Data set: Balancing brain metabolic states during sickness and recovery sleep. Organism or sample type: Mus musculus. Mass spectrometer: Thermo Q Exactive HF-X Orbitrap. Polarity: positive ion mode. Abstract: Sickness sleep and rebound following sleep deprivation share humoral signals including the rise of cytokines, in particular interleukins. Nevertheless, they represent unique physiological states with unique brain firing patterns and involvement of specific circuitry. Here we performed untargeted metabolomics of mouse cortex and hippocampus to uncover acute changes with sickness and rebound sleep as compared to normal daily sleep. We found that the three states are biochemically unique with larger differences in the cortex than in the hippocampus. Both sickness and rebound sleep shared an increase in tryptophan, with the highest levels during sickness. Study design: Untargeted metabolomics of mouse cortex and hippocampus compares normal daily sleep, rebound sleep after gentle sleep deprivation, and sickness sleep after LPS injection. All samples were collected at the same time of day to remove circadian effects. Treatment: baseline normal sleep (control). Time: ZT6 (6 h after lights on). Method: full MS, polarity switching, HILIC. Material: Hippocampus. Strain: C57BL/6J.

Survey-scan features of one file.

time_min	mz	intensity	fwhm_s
14.36	176.9523	7.1e5	22
14.36	119.0855	3.3e5	156
14.36	352.8818	2.9e5	8
14.40	176.9896	7.2e5	6
14.42	122.0811	3.0e6	9
14.47	217.9977	6.2e6	12
14.47	132.1019	2.4e6	11
14.47	212.0901	4.8e5	16
14.47	352.9242	4.5e5	8
14.49	104.0705	5.2e6	13
14.49	124.0869	1.5e6	10
14.49	193.9759	2.9e5	30
14.51	114.0662	4.2e6	17
14.51	130.0499	2.9e6	15
14.53	135.1015	3.0e6	12
14.53	136.0617	2.5e6	85
14.55	199.9871	1.8e6	75
14.57	98.9841	1.3e6	10
14.59	176.9666	7.7e5	22
14.59	352.9241	5.5e5	13
14.59	193.9930	3.6e5	21
14.61	217.9976	6.3e6	13
14.61	128.1069	1.7e6	61
14.61	212.0694	3.2e5	6
14.62	132.1018	2.5e6	13
14.66	124.0868	1.5e6	4
14.66	176.9900	6.8e5	24
14.68	135.1015	3.2e6	8
14.70	176.9914	4.1e5	8
14.72	124.0869	1.5e6	9
14.72	98.9841	1.5e6	17
14.77	114.0662	4.2e6	10
14.77	124.0968	2.0e6	55
14.77	176.9783	2.8e5	12
14.79	130.0498	2.8e6	11
14.79	212.0984	7.0e5	7
14.79	212.1023	3.4e5	7
14.83	176.9526	6.7e5	7
14.83	352.9227	6.1e5	33
14.83	212.0901	5.1e5	29
14.83	352.9476	4.7e5	15
14.83	193.9928	4.1e5	22
14.89	118.0861	6.4e6	16
14.92	135.1015	3.4e6	38
14.94	130.0498	3.1e6	9
14.96	176.9521	7.2e5	21
14.96	212.1009	4.5e5	68
14.96	352.9473	4.3e5	43
14.96	212.0693	3.3e5	12
14.98	728.8062	8.5e5	109
15.00	176.9770	4.8e5	18
15.02	176.9674	7.5e5	16
15.02	176.9900	6.7e5	11
15.02	176.9507	4.0e5	12
15.02	212.1193	3.3e5	6
15.04	114.0661	4.5e6	15
15.04	86.0600	1.4e6	218
15.06	98.9841	1.4e6	8
15.09	158.9606	3.3e6	76
15.09	124.0967	2.1e6	17
15.11	114.0661	4.3e6	12
15.15	104.0705	5.2e6	32
15.17	193.9927	3.2e5	28
15.19	212.0703	3.2e5	12
15.21	98.9841	1.4e6	16
15.22	552.8443	2.1e6	209
15.24	194.0844	4.0e6	17
15.24	176.9906	6.7e5	27
15.24	212.1210	2.9e5	37
15.26	176.9757	9.3e5	69
15.28	176.9525	6.6e5	6
15.30	254.9481	4.8e5	210
15.34	176.9667	8.2e5	48
15.36	130.0498	3.0e6	8
15.36	194.0040	2.8e5	7
15.37	176.9769	5.2e5	28
15.41	122.0811	2.8e6	17
15.41	132.1018	2.4e6	48
15.43	176.9667	7.5e5	11
15.43	352.9223	4.4e5	23
15.43	193.9926	3.3e5	21
15.45	135.1015	3.1e6	51
15.47	124.0869	1.3e6	96
15.47	176.9650	4.4e5	7
15.52	217.9976	5.1e6	17
15.52	176.9670	7.2e5	15
15.52	236.9377	3.0e5	178
15.54	194.0844	4.2e6	8
15.56	394.8909	8.1e5	110
15.56	552.8565	5.9e5	102
15.56	214.9269	5.2e5	103
15.56	352.9473	3.8e5	11
15.60	176.9666	6.7e5	12
15.60	235.9661	6.3e5	285
15.60	176.9896	6.3e5	9
15.60	212.1023	3.0e5	9
15.62	98.9841	1.3e6	14
15.62	176.9675	7.2e5	9
15.62	212.0902	3.9e5	11
15.62	176.9535	3.5e5	14
15.64	217.1069	2.7e6	404
15.64	173.0808	9.5e5	415
15.66	217.9976	4.9e6	12
15.66	122.0811	2.9e6	26
15.67	726.8449	1.6e6	9
15.67	902.8086	4.8e5	9
15.67	574.8259	4.2e5	9
15.69	104.0705	4.9e6	10
15.69	550.8804	4.3e6	9
15.71	748.8266	1.2e6	7
15.71	924.7906	4.5e5	7
15.73	572.8622	3.7e6	6
15.73	770.8083	9.5e5	7
15.73	946.7719	4.5e5	6
15.75	396.8985	5.8e6	8
15.75	242.9168	5.6e6	3
15.75	418.8804	4.9e6	6
15.75	594.8442	2.3e6	6
15.75	616.8261	2.0e6	6
15.75	792.7903	9.1e5	5
15.75	814.7721	8.1e5	6
15.77	440.8623	4.0e6	6
15.77	638.8080	1.7e6	5
15.77	660.7898	1.3e6	6
15.77	858.7352	5.6e5	5
15.77	836.7537	5.3e5	5
15.77	880.7176	4.6e5	6
15.79	462.8442	3.2e6	6
15.79	484.8261	1.4e6	6
15.79	682.7716	1.2e6	6
15.79	546.8265	8.6e5	6
15.79	506.8080	7.1e5	6
15.79	766.7538	4.3e5	5
15.79	902.6999	4.3e5	5
15.79	704.7536	4.2e5	5
15.81	590.7902	6.2e5	7
15.81	630.8088	4.9e5	6
15.81	568.8085	4.3e5	6
15.81	696.7547	4.1e5	6
15.81	282.9090	3.5e5	21
15.81	612.7721	3.4e5	7
15.81	718.7362	3.2e5	6
15.81	674.7726	3.2e5	5
15.82	432.8371	1.2e6	20
15.82	684.8096	5.1e5	18
15.82	498.8085	5.0e5	18
15.82	516.8452	3.6e5	18
15.82	600.8273	3.3e5	16
15.84	666.7732	5.1e5	18
15.84	538.8014	4.2e5	18
15.84	454.8449	3.9e5	20
15.84	622.8092	3.1e5	18
15.86	392.8445	1.9e6	20
15.86	261.9613	8.9e5	25
15.86	560.8091	5.7e5	18
15.86	538.8271	4.7e5	19
15.86	604.7727	4.5e5	16
15.86	644.7911	4.4e5	16
15.86	688.7551	4.4e5	16
15.86	582.7909	4.0e5	16
15.86	492.8232	3.2e5	11
15.86	706.7916	3.1e5	8
15.86	516.8195	3.0e5	15
15.86	753.8012	2.9e5	13
15.86	283.9431	2.9e5	20
15.88	105.0423	2.2e6	6
15.88	700.8189	3.4e5	7
15.88	476.8266	3.0e5	20
15.88	711.8101	3.0e5	11
15.90	472.8271	3.3e5	16
15.92	128.9501	1.5e6	7
15.92	128.9435	8.2e5	4
15.92	647.8370	3.3e5	15
15.92	168.9410	3.0e5	7
15.94	720.7739	6.0e5	12
15.94	212.0326	5.4e5	15
15.94	541.8186	5.4e5	11
15.94	128.9608	5.1e5	10
15.94	811.8015	4.7e5	11
15.94	658.8280	3.9e5	13
15.94	539.8458	3.8e5	10
15.94	696.8191	3.6e5	10
15.94	128.9263	3.3e5	4
15.94	864.7836	3.2e5	10
15.94	275.9392	3.1e5	13
15.94	168.9630	3.1e5	8
15.94	561.8278	2.9e5	11
15.96	106.9714	4.4e6	10
15.96	105.0422	4.2e6	11
15.96	252.9279	2.8e6	11
15.96	326.8729	2.7e6	20
15.96	234.0768	2.7e6	24
15.96	570.8462	1.5e6	11
15.96	654.8283	1.1e6	12
15.96	147.9980	7.9e5	12
15.96	348.8808	7.3e5	21
15.96	157.0834	6.8e5	13
15.96	685.8284	6.6e5	11
15.96	494.8632	6.4e5	20
15.96	559.8550	5.6e5	10
15.96	234.9238	4.4e5	8
15.96	760.7924	4.0e5	8
15.96	780.8011	3.7e5	8
15.96	104.0082	3.3e5	12
15.96	749.8012	3.3e5	9
15.96	398.8844	2.8e5	11
15.97	286.8805	4.4e6	21
15.97	424.8636	2.9e6	10
15.97	402.8818	2.5e6	11
15.97	442.9002	1.4e6	11
15.97	393.8635	1.0e6	9
15.97	358.8921	9.9e5	11
15.97	800.8108	9.4e5	10
15.97	590.8554	7.5e5	12
15.97	663.8461	6.9e5	12
15.97	579.8645	6.7e5	9
15.97	705.8375	6.2e5	11
15.97	747.8288	5.8e5	9
15.97	499.8274	5.3e5	10
15.97	727.8195	5.1e5	9
15.97	578.8457	4.8e5	20
15.97	758.8199	4.6e5	12
15.97	202.9243	4.4e5	25
15.97	326.8987	4.0e5	20
15.97	466.8548	4.0e5	9
15.97	906.7751	4.0e5	11
15.97	68.7262	4.0e5	11
15.97	665.8192	4.0e5	10
15.97	623.8281	3.7e5	12
15.97	517.8641	3.6e5	9
15.97	968.7751	3.4e5	9
15.97	937.7757	2.9e5	7
15.99	486.8381	5.8e6	11
15.99	208.9383	5.5e6	11
15.99	552.8098	5.3e6	11
15.99	358.9179	5.0e6	11
15.99	380.8998	4.2e6	11
15.99	212.9356	3.9e6	11
15.99	526.8825	3.2e6	11
15.99	486.8639	2.1e6	10
15.99	592.8022	2.0e6	10
15.99	548.8644	2.0e6	10
15.99	632.8465	2.0e6	10
15.99	658.7738	1.8e6	11
15.99	464.8822	1.7e6	10
15.99	508.8460	1.4e6	10
15.99	530.8280	1.4e6	12
15.99	716.8286	1.4e6	10
15.99	614.8100	1.2e6	10
15.99	610.8647	1.1e6	12
15.99	621.8555	1.1e6	11
15.99	674.8375	9.7e5	10
15.99	694.8468	8.4e5	10
15.99	314.9022	8.2e5	10
15.99	676.8101	8.2e5	11
15.99	370.8626	6.2e5	20
15.99	884.7930	5.7e5	10
15.99	643.8371	5.5e5	12
15.99	612.8367	4.9e5	10
15.99	764.7378	4.4e5	10
15.99	497.8549	4.3e5	6
15.99	413.8596	4.1e5	10
15.99	581.8373	4.0e5	11
15.99	778.8294	3.9e5	12
15.99	853.7928	3.7e5	9
15.99	239.0886	3.5e5	12
15.99	833.7829	3.4e5	8
15.99	831.8112	3.2e5	11
15.99	634.8191	3.2e5	8
15.99	537.8735	3.1e5	11
16.01	128.9568	2.2e6	7
16.01	592.8279	1.3e6	10
16.01	636.7919	1.2e6	12
16.01	128.9576	1.2e6	4
16.01	738.8106	8.6e5	10
16.01	78.9555	8.5e5	3
16.01	410.8810	8.4e5	21
16.01	435.8547	7.3e5	12
16.01	698.7918	7.1e5	11
16.01	466.8418	7.0e5	10
16.01	698.7663	6.3e5	11
16.01	822.7924	5.5e5	12
16.01	782.7747	5.1e5	10
16.01	601.8463	5.0e5	12
16.01	842.8016	4.6e5	6
16.01	583.8104	3.9e5	4
16.01	413.8724	3.9e5	10
16.01	804.7563	3.9e5	11
16.01	605.7911	3.8e5	10
16.01	656.8013	3.8e5	9
16.01	432.8629	3.6e5	21
16.01	360.8778	3.5e5	9
16.01	354.8946	3.4e5	13
16.01	769.8105	3.4e5	12
16.01	68.7268	3.0e5	11
16.03	128.9562	2.4e6	8
16.03	168.9506	4.0e5	7
16.03	168.9643	3.0e5	9
16.05	128.9659	1.8e6	7
16.07	78.9556	5.9e6	4
16.07	502.8377	2.9e5	4
16.09	502.8118	9.7e5	7
16.09	568.7835	9.3e5	7
16.09	542.8564	5.6e5	7
16.09	396.8736	5.4e5	7
16.09	418.8556	4.1e5	6
16.09	674.7471	3.7e5	4
16.09	440.8375	3.7e5	4
16.09	608.7762	3.7e5	7
16.09	648.8204	3.1e5	4
16.09	546.8018	3.1e5	6
16.09	564.8380	2.9e5	4
16.11	290.8837	6.0e6	7
16.11	356.8553	3.2e6	7
16.11	396.8478	2.3e6	7
16.11	462.8194	1.7e6	7
16.11	334.8734	1.1e6	7
16.11	312.8915	1.0e6	7
16.11	84.9112	7.1e5	11
16.11	228.9095	6.7e5	7
16.11	224.9122	6.0e5	8
16.11	342.8468	5.7e5	6
16.11	374.8918	5.2e5	9
16.11	408.8184	4.8e5	6
16.11	268.9019	4.1e5	7
16.11	292.8819	3.1e5	6
16.12	94.9295	4.2e6	3
16.12	280.8725	1.6e6	7
16.12	372.8293	1.6e6	6
16.12	412.8217	1.3e6	4
16.12	302.8543	9.0e5	6
16.12	478.7934	8.9e5	4
16.12	290.9095	8.2e5	8
16.12	186.9179	6.5e5	8
16.12	518.7859	5.7e5	4
16.12	584.7576	5.3e5	4
16.14	200.8937	6.4e6	4
16.14	266.8653	5.1e6	6
16.14	214.9268	3.5e6	4
16.14	306.8576	2.9e6	6
16.14	258.8907	2.4e6	7
16.14	96.9276	1.3e6	3
16.14	428.7956	8.0e5	6
16.14	328.8655	6.2e5	7
16.14	318.8282	6.2e5	6
16.14	494.7675	6.2e5	4
16.14	268.8634	5.6e5	6
16.14	350.8474	5.2e5	6
16.14	308.8558	3.4e5	4
16.14	534.7601	3.1e5	6
16.14	574.8043	2.9e5	4
16.16	236.9088	4.2e6	8
16.16	322.8316	2.3e6	6
16.16	122.9454	1.6e6	9
16.16	80.9537	1.3e6	9
16.16	296.8464	1.2e6	6
16.16	388.8032	1.2e6	6
16.16	202.8918	7.9e5	7
16.16	306.8836	7.0e5	7
16.16	444.7697	5.9e5	4
16.16	324.8298	4.6e5	4
16.16	366.8215	3.9e5	6
16.16	244.8835	3.8e5	7
16.16	590.7781	3.2e5	4
16.16	238.9068	3.1e5	8
16.16	374.7945	3.0e5	4
16.18	274.8645	2.1e6	8
16.18	338.8056	1.6e6	6
16.18	404.7773	9.9e5	6
16.18	284.8372	9.0e5	7
16.18	334.8022	6.1e5	4
16.18	344.8395	6.0e5	7
16.18	460.7435	5.0e5	4
16.18	340.8037	4.6e5	6
16.18	526.7155	3.8e5	4
16.18	444.7956	3.1e5	4
16.18	390.7685	2.9e5	4
16.20	216.8677	5.8e6	9
16.20	79.9896	5.1e6	7
16.20	312.8203	1.2e6	9
16.20	420.7510	1.1e6	7
16.20	322.8575	1.1e6	9
16.20	260.8573	7.3e5	9
16.20	558.6630	5.0e5	6
16.20	542.6894	4.6e5	4
16.20	476.7176	4.4e5	7
16.20	382.7953	4.4e5	7
16.20	606.7519	4.0e5	6
16.20	422.7491	3.4e5	6
16.20	176.8695	3.0e5	10
16.22	298.8131	5.2e6	8
16.22	354.7794	1.9e6	9
16.22	218.8658	1.1e6	9
16.22	360.8134	7.8e5	8
16.22	176.8704	5.8e5	9
16.22	622.7259	5.4e5	10
16.22	438.7231	4.8e5	10
16.22	660.6818	4.5e5	7
16.22	498.7254	3.4e5	9
16.24	436.7250	1.1e6	9
